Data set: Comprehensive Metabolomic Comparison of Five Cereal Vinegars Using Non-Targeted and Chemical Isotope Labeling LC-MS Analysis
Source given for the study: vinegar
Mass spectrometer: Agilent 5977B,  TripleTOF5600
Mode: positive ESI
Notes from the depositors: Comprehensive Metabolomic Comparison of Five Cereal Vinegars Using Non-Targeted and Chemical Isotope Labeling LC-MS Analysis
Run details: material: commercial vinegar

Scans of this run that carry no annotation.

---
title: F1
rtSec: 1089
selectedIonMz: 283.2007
mzs: [68.053, 86.064, 86.099, 100.073, 142.123, 179.086, 213.888, 219.111, 224.122, 255.212, 265.109, 283.199]
intensities: [55, 130, 99, 107, 999, 54, 196, 119, 80, 171, 65, 496]

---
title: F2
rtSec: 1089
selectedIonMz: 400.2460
mzs: [69.072, 86.098, 128.107, 245.187, 269.185]
intensities: [85, 999, 156, 365, 201]

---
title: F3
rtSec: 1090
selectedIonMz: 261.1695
mzs: [55.060, 81.068, 108.046, 121.099, 127.884, 134.057, 139.116, 167.101, 177.052, 185.111, 185.125, 219.059, 243.143, 243.169]
intensities: [181, 165, 63, 269, 656, 283, 432, 316, 244, 83, 332, 181, 285, 999]

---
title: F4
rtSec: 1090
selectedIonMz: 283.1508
mzs: [72.084, 72.938, 77.045, 81.076, 82.070, 86.063, 86.098, 140.919, 142.123, 149.068, 151.060, 154.163, 255.214, 283.154]
intensities: [43, 75, 44, 45, 91, 175, 146, 60, 999, 61, 77, 47, 90, 63]

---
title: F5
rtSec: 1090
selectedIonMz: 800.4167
mzs: [70.063, 141.099, 169.099, 217.071, 300.184, 300.195, 334.168, 334.187, 388.130, 467.255, 501.214, 669.292, 782.369, 800.419]
intensities: [90, 96, 368, 159, 397, 999, 345, 98, 159, 233, 121, 349, 151, 877]

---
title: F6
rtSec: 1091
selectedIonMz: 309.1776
mzs: [89.042, 91.050, 108.044, 117.062, 128.063, 135.045, 136.078, 142.077, 147.080, 164.104, 210.113, 263.076, 273.192, 291.214]
intensities: [170, 129, 187, 195, 331, 157, 210, 161, 218, 173, 783, 146, 149, 999]

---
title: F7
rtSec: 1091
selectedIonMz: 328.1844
mzs: [98.984, 128.068, 144.097, 152.056, 153.071, 168.065, 171.012, 180.079, 183.084, 192.098, 211.079, 221.092, 241.075, 282.179]
intensities: [196, 222, 79, 81, 649, 255, 171, 88, 177, 999, 381, 195, 204, 110]

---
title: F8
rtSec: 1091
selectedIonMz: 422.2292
mzs: [154.082, 166.086, 194.087, 196.095, 208.098, 263.159, 263.175, 309.180]
intensities: [57, 110, 52, 257, 144, 74, 148, 999]

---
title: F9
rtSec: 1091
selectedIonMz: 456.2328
mzs: [166.086, 226.140]
intensities: [214, 999]

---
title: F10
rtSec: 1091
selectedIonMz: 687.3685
mzs: [70.067, 207.033, 217.138, 245.123, 253.108, 344.008, 350.166, 372.191, 432.076, 545.257, 556.311, 582.296, 687.369]
intensities: [163, 70, 572, 475, 232, 135, 999, 140, 151, 113, 57, 293, 127]

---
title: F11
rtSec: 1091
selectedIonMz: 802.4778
mzs: [86.095, 183.156, 227.099, 269.147, 322.195, 374.173, 505.254, 643.369, 671.374]
intensities: [46, 67, 446, 486, 266, 143, 999, 376, 192]

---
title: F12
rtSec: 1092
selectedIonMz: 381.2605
mzs: [116.070, 180.086, 221.111, 229.089, 381.263]
intensities: [36, 68, 100, 102, 999]

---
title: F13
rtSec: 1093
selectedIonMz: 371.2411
mzs: [73.049, 133.012, 149.045, 178.969, 192.986, 222.931, 248.990, 250.968, 265.024, 266.998, 268.980, 281.050, 355.071, 371.246]
intensities: [275, 62, 51, 75, 68, 81, 198, 449, 171, 999, 46, 199, 465, 71]

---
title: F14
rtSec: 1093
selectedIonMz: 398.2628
mzs: [67.056, 70.065, 70.070, 72.079, 144.102, 292.189]
intensities: [45, 139, 70, 424, 999, 379]

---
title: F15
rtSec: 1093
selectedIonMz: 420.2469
mzs: [71.089, 72.080, 79.058, 86.098, 95.051, 149.022, 201.053, 235.119, 302.157, 420.245]
intensities: [205, 414, 72, 641, 79, 198, 922, 374, 424, 999]

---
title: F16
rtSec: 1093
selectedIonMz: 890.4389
mzs: [240.089, 263.139, 263.153, 368.154, 401.165, 487.237, 515.200, 515.234, 628.294, 628.337]
intensities: [143, 50, 99, 912, 123, 271, 209, 766, 999, 230]

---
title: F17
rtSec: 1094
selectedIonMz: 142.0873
mzs: [55.938, 56.944, 71.932, 72.937, 97.972, 100.933]
intensities: [699, 999, 274, 264, 80, 216]

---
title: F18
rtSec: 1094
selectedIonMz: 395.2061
mzs: [135.118, 171.098, 395.201]
intensities: [93, 105, 999]

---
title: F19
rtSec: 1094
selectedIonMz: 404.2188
mzs: [69.072, 72.082, 86.094, 120.079, 146.119, 231.137, 240.107, 261.042, 291.193, 307.081, 351.227, 359.123, 368.169, 386.073]
intensities: [220, 188, 246, 774, 267, 537, 411, 999, 754, 155, 248, 669, 169, 174]

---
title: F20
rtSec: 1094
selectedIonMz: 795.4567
mzs: [183.151, 280.134, 351.201, 393.213, 464.251, 533.266, 551.282, 646.353, 646.375, 664.351, 664.377, 777.312, 777.360, 795.467]
intensities: [373, 273, 282, 994, 999, 695, 500, 478, 414, 323, 840, 280, 280, 565]

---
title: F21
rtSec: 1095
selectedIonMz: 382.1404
mzs: [70.062, 103.051, 116.064, 130.066, 152.103, 154.003, 164.006, 171.025, 239.091, 346.235, 364.193]
intensities: [85, 310, 823, 581, 377, 316, 130, 999, 866, 758, 389]

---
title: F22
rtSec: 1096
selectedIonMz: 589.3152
mzs: [275.076, 571.173, 589.320]
intensities: [113, 46, 999]

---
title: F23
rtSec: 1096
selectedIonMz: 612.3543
mzs: [73.049, 221.077, 268.996, 269.006, 277.218, 281.041, 282.043, 283.051, 355.068, 356.068, 357.059, 357.086, 386.945, 497.349]
intensities: [157, 121, 134, 200, 407, 342, 342, 548, 230, 999, 847, 308, 481, 363]

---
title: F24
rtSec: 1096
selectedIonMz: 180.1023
mzs: [53.042, 80.052, 91.051, 151.053, 152.058, 180.104]
intensities: [999, 107, 228, 586, 736, 160]

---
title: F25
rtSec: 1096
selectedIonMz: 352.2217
mzs: [148.071, 159.045, 160.074, 162.092, 262.076, 280.115, 311.102, 316.221, 334.231]
intensities: [78, 122, 41, 102, 104, 215, 113, 343, 999]

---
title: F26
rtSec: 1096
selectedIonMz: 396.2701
mzs: [146.070, 205.081, 249.125, 258.105, 361.179, 378.226, 396.275]
intensities: [32, 56, 21, 126, 75, 77, 999]

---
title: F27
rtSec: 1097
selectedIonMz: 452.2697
mzs: [154.078, 208.092, 226.105, 293.169, 293.199, 339.175, 339.185, 339.195, 378.169]
intensities: [81, 126, 360, 186, 205, 441, 161, 999, 127]

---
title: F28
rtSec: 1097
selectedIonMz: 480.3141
mzs: [167.065, 195.052, 195.139, 224.079, 224.098, 252.080, 277.219, 295.222, 333.105, 365.154]
intensities: [242, 238, 48, 329, 51, 999, 198, 102, 93, 98]

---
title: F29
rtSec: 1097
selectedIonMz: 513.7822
mzs: [70.069, 84.045, 86.099, 120.081, 166.083, 183.143, 183.151, 279.166, 299.161, 422.226, 422.256, 450.218, 509.301]
intensities: [81, 44, 134, 739, 93, 391, 326, 161, 999, 297, 396, 102, 217]

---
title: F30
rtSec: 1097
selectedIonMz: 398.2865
mzs: [72.085, 81.035, 86.102, 144.101, 168.065, 180.087, 182.081, 187.105, 223.112, 223.123, 229.067, 251.116, 380.241, 398.285]
intensities: [46, 49, 51, 33, 18, 137, 37, 37, 61, 61, 41, 22, 27, 999]
